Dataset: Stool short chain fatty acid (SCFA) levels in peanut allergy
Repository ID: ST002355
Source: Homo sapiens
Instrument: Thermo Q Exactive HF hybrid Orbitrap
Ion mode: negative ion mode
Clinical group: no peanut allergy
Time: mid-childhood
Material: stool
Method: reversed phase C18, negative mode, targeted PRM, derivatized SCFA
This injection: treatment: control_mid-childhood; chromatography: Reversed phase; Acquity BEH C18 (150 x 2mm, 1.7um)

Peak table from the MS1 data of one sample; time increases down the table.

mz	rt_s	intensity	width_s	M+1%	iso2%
379.922	438	5.9e3	6	-	-
162.912	438	5.7e3	17	-	-
214.144	439	1.8e4	6	-	-
369.861	439	6.0e3	9	-	-
190.947	439	5.9e3	4	-	-
204.966	439	5.6e3	3	-	-
299.096	439	2.8e4	25	-	-
209.833	439	1.5e4	63	-	-
363.978	439	1.4e4	3	-	-
325.901	439	1.4e4	65	-	-
388.891	439	8.4e3	24	-	-
234.761	439	8.3e3	7	-	-
179.046	440	1.1e4	3	-	-
366.964	440	1.0e4	5	-	-
364.055	440	9.4e3	4	-	-
157.086	440	6.6e3	17	-	-
351.901	440	6.4e3	33	-	-
189.870	440	5.9e3	7	-	-
235.049	440	5.8e3	3	-	-
411.001	440	5.7e3	2	-	-
259.014	440	5.4e3	8	-	-
302.040	440	1.6e4	4	-	-
478.988	440	8.7e3	4	-	-
184.889	440	5.9e3	5	-	-
444.891	440	5.7e3	2	-	-
267.076	440	1.7e4	3	-	-
365.975	440	1.1e4	3	-	-
468.897	440	5.9e3	8	-	-
194.946	440	5.7e3	27	-	-
327.974	441	1.2e4	66	-	-
180.812	441	8.1e3	12	-	-
294.110	441	6.5e3	2	-	-
226.900	441	5.7e3	3	-	-
368.890	441	2.6e4	213	-	-
203.148	441	2.2e4	3	-	-
343.867	441	1.4e4	67	-	-
232.932	441	1.0e4	62	-	-
209.919	441	7.5e3	42	-	-
488.829	441	6.6e3	24	-	-
311.096	441	5.3e3	11	-	-
368.061	442	2.0e4	3	-	-
293.885	442	1.6e4	66	-	-
216.937	442	1.5e4	66	-	-
323.040	442	1.3e4	2	-	-
182.899	442	1.2e4	67	-	-
267.848	442	1.2e4	64	-	-
298.018	442	1.2e4	2	-	-
397.130	442	8.3e3	16	-	-
218.934	442	6.8e3	58	-	-
401.999	442	6.7e3	3	-	-
246.028	442	6.7e3	1	-	-
187.014	442	5.8e3	7	-	-
391.971	442	2.2e4	3	-	-
363.070	442	1.4e4	3	-	-
336.051	442	1.0e4	2	-	-
395.963	442	7.7e3	2	-	-
297.134	442	6.4e3	12	-	-
306.938	442	5.6e3	3	-	-
393.967	442	1.5e4	2	-	-
396.965	442	6.8e3	2	-	-
219.862	442	5.9e3	13	-	-
174.996	442	1.5e4	9	-	-
345.864	442	5.4e3	14	-	-
337.889	443	7.9e3	64	-	-
180.929	443	7.5e3	4	-	-
219.950	443	6.2e3	2	-	-
160.914	444	8.6e3	6	-	-
188.887	444	6.4e3	11	-	-
209.076	444	5.5e3	5	-	-
241.108	444	5.3e3	5	-	-
393.035	444	2.7e4	3	-	-
364.132	445	3.2e4	4	19	-
245.160	445	5.6e3	19	-	-
233.068	445	1.2e4	3	-	-
198.922	445	1.1e4	66	-	-
297.142	445	9.1e3	3	-	-
201.932	445	6.7e3	63	-	-
410.138	445	6.5e3	3	-	-
437.849	445	6.2e3	41	-	-
245.139	445	6.2e3	10	-	-
153.932	445	6.2e3	20	-	-
395.033	445	1.9e4	4	-	-
360.144	445	1.7e4	4	-	-
156.066	445	6.3e3	10	-	-
432.119	445	6.0e3	3	-	-
279.074	445	5.6e3	2	-	-
365.889	446	8.2e3	8	-	-
321.943	446	5.9e3	12	-	-
169.833	446	1.6e4	42	-	-
263.889	446	5.4e3	13	-	-
171.831	446	7.2e3	4	-	-
340.022	447	7.8e3	3	-	-
190.014	447	9.1e3	3	-	-
180.929	447	8.8e3	4	-	-
170.832	447	7.6e3	62	-	-
356.121	447	6.8e3	2	-	-
286.912	447	6.0e3	13	-	-
259.909	447	5.7e3	10	-	-
244.960	447	5.6e3	25	-	-
300.099	447	5.5e3	6	-	-
168.919	447	5.4e3	9	-	-
293.126	447	2.6e4	3	-	-
171.831	448	6.8e3	4	-	-
462.880	448	5.4e3	6	-	-
168.835	448	5.4e3	6	-	-
166.014	448	8.1e3	64	-	-
168.948	448	7.4e3	8	-	-
245.103	448	6.6e3	43	-	-
345.902	448	5.4e3	7	-	-
235.861	448	9.9e3	10	-	-
390.875	448	6.9e3	32	-	-
369.861	448	6.0e3	8	-	-
183.102	448	5.7e3	4	-	-
196.894	448	5.3e3	10	-	-
174.914	449	1.4e4	8	-	-
328.117	449	1.2e4	2	-	-
162.912	449	5.9e3	34	-	-
228.994	449	1.1e4	61	-	-
399.920	449	1.1e4	64	-	-
389.180	449	7.4e3	17	-	-
178.025	449	2.1e4	3	-	-
292.909	449	1.1e4	65	-	-
207.918	449	6.3e3	23	-	-
388.094	449	1.5e4	3	-	-
361.075	449	8.1e3	2	-	-
377.867	449	7.6e3	46	-	-
424.819	449	5.3e3	5	-	-
242.875	450	7.2e3	3	-	-
255.033	450	6.6e3	27	-	-
291.875	450	5.5e3	6	-	-
184.889	450	5.4e3	5	-	-
160.914	450	8.4e3	15	-	-
326.101	450	6.1e3	2	-	-
430.929	450	5.9e3	7	-	-
351.131	450	5.8e3	2	-	-
444.891	450	5.4e3	4	-	-
174.996	450	1.5e4	6	-	-
273.918	450	1.2e4	63	-	-
181.016	450	9.0e3	7	-	-
365.161	450	7.7e3	4	-	-
265.911	451	1.7e4	65	-	-
235.991	451	1.0e4	7	-	-
314.924	451	5.5e3	8	-	-
273.135	451	5.4e3	7	-	-
187.014	451	6.1e3	18	-	-
175.060	451	5.4e3	3	-	-
174.914	452	1.3e4	2	-	-
411.894	452	6.5e3	35	-	-
364.878	452	7.3e3	46	-	-
363.077	452	6.0e3	1	-	-
319.166	453	8.4e3	2	-	-
301.058	453	7.7e3	3	-	-
283.101	453	1.0e4	16	-	-
180.929	453	8.7e3	16	-	-
234.761	453	6.6e3	7	-	-
205.011	453	5.4e3	7	-	-
400.076	453	2.7e4	3	22	-
384.972	453	1.6e4	4	-	-
383.983	453	1.4e4	3	-	-
287.081	453	1.3e4	3	-	-
384.061	453	1.2e4	3	-	-
385.980	453	1.1e4	3	-	-
422.230	453	8.8e3	2	-	-
332.089	453	2.0e4	3	-	-
382.974	453	2.0e4	4	-	-
477.011	453	1.4e4	3	-	-
344.042	453	1.1e4	3	-	-
390.048	453	9.0e3	3	-	-
168.948	453	7.5e3	31	-	-
313.112	453	7.2e3	25	-	-
422.059	454	1.8e4	3	-	-
271.119	454	6.9e3	9	-	-
160.935	454	6.8e3	12	-	-
456.954	454	6.8e3	4	-	-
285.135	454	5.4e3	9	-	-
259.119	454	1.3e4	18	-	-
216.898	454	5.5e3	2	-	-
179.034	454	8.7e3	34	-	-
292.871	455	6.5e3	37	-	-
463.896	455	6.4e3	19	-	-
186.939	455	5.4e3	3	-	-
481.100	455	6.6e3	2	-	-
180.812	455	5.8e3	11	-	-
271.136	455	5.4e3	2	-	-
208.036	455	9.8e3	3	-	-
369.906	455	7.5e3	63	-	-
363.870	455	7.3e3	62	-	-
249.935	455	5.9e3	28	-	-
273.923	455	5.4e3	14	-	-
171.831	456	7.5e3	9	-	-
190.947	456	6.9e3	40	-	-
182.896	456	6.4e3	59	-	-
417.925	456	5.8e3	22	-	-
265.890	456	1.8e4	64	-	-
432.176	456	8.5e3	2	-	-
285.080	456	6.1e3	12	-	-
427.184	456	1.0e4	3	-	-
400.165	456	7.2e3	3	-	-
202.918	456	5.8e3	13	-	-
362.093	457	7.7e3	2	-	-
